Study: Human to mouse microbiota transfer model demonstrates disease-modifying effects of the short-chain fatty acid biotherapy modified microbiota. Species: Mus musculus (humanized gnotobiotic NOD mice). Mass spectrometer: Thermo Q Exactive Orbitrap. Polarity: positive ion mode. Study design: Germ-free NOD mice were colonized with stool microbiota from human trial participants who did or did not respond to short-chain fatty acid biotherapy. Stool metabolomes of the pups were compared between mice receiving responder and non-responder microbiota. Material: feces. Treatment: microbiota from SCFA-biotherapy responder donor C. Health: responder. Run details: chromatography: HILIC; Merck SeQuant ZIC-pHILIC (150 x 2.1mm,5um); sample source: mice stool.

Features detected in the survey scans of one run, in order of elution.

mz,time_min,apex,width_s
283.1078,6.06,1.5e6,15
220.1184,6.06,1.3e6,115
283.1415,6.08,4.2e6,56
216.1235,6.08,2.7e6,70
252.1233,6.08,2.2e6,73
241.1183,6.08,2.0e6,87
284.1255,6.08,1.5e6,18
141.1138,6.08,1.5e6,119
183.1134,6.08,1.5e6,30
183.0658,6.08,1.2e6,66
255.1548,6.08,1.1e6,18
233.1498,6.09,3.2e6,66
226.1191,6.09,2.4e6,71
228.0871,6.09,2.0e6,78
365.1441,6.09,1.6e6,25
192.0689,6.09,1.5e6,42
312.1439,6.09,1.4e6,26
276.0872,6.09,1.3e6,29
329.1348,6.09,1.3e6,68
381.1653,6.09,1.1e6,17
209.0925,6.09,1.1e6,35
100.0689,6.09,1.0e6,10
169.0976,6.11,2.5e6,76
334.0896,6.11,1.8e6,56
248.1142,6.11,1.7e6,73
288.1429,6.11,1.6e6,28
220.0900,6.11,1.5e6,30
151.0968,6.12,3.4e6,55
214.1080,6.12,3.2e6,108
218.1029,6.12,1.9e6,54
156.0658,6.14,2.4e6,80
351.1681,6.14,1.2e6,34
132.1022,6.14,1.1e6,24
176.0922,6.14,1.1e6,22
382.1489,6.15,3.9e6,62
180.0660,6.15,1.7e6,82
168.1135,6.15,1.3e6,84
268.1300,6.15,1.1e6,58
188.0923,6.17,2.2e6,72
256.1299,6.17,1.6e6,57
197.0926,6.17,1.4e6,102
266.1250,6.18,2.3e6,57
310.1467,6.18,1.9e6,60
334.1648,6.18,1.4e6,36
100.0687,6.21,1.3e6,11
225.0763,6.26,2.2e6,70
271.1124,6.29,1.1e6,20
96.0445,6.32,1.3e6,83
100.0873,6.36,1.3e6,13
190.0504,6.47,1.5e6,61
172.0972,6.50,2.5e6,103
100.0829,6.50,1.1e6,17
199.1447,6.53,3.5e6,70
100.0685,6.53,1.1e6,13
285.0761,6.56,1.7e6,93
284.1257,6.56,1.1e6,32
237.0871,6.58,1.4e6,86
285.1574,6.64,1.5e6,55
255.0378,6.64,1.2e6,24
100.0688,6.64,1.1e6,14
134.0814,6.65,2.5e6,87
277.0476,6.65,1.3e6,67
563.1378,6.67,2.7e6,57
309.0375,6.67,2.5e6,70
155.0818,6.68,3.8e6,85
243.0981,6.76,1.3e6,34
142.0866,6.84,4.0e6,99
127.0504,6.87,3.5e6,84
235.1194,6.88,5.6e6,85
128.9538,6.88,1.4e6,60
124.0396,7.01,5.1e6,53
301.1036,7.22,1.1e6,13
295.0804,7.28,1.9e6,53
410.3269,7.36,2.2e6,35
276.1961,7.37,1.9e6,55
462.2608,7.40,1.2e6,32
452.3225,7.43,1.6e6,69
341.2631,7.46,2.2e6,15
538.2823,7.49,1.9e6,14
146.9807,7.49,1.5e6,12
520.3681,7.49,1.3e6,16
144.9825,7.51,2.7e6,16
310.2745,7.51,1.4e6,15
411.1923,7.51,1.1e6,10
516.2999,7.52,2.2e6,11
498.2896,7.52,1.3e6,11
595.3491,7.54,3.8e6,9
231.1709,7.54,3.6e6,6
274.1081,7.54,2.0e6,7
568.3412,7.55,1.9e6,9
149.0748,7.55,1.8e6,8
348.1434,7.55,1.3e6,7
346.2589,7.55,1.3e6,5
943.5266,7.55,1.3e6,6
512.2038,7.55,1.3e6,11
293.2119,7.55,1.2e6,5
393.2265,7.55,1.1e6,6
289.1113,7.57,5.5e6,9
219.0870,7.57,5.3e6,10
362.2544,7.57,4.7e6,5
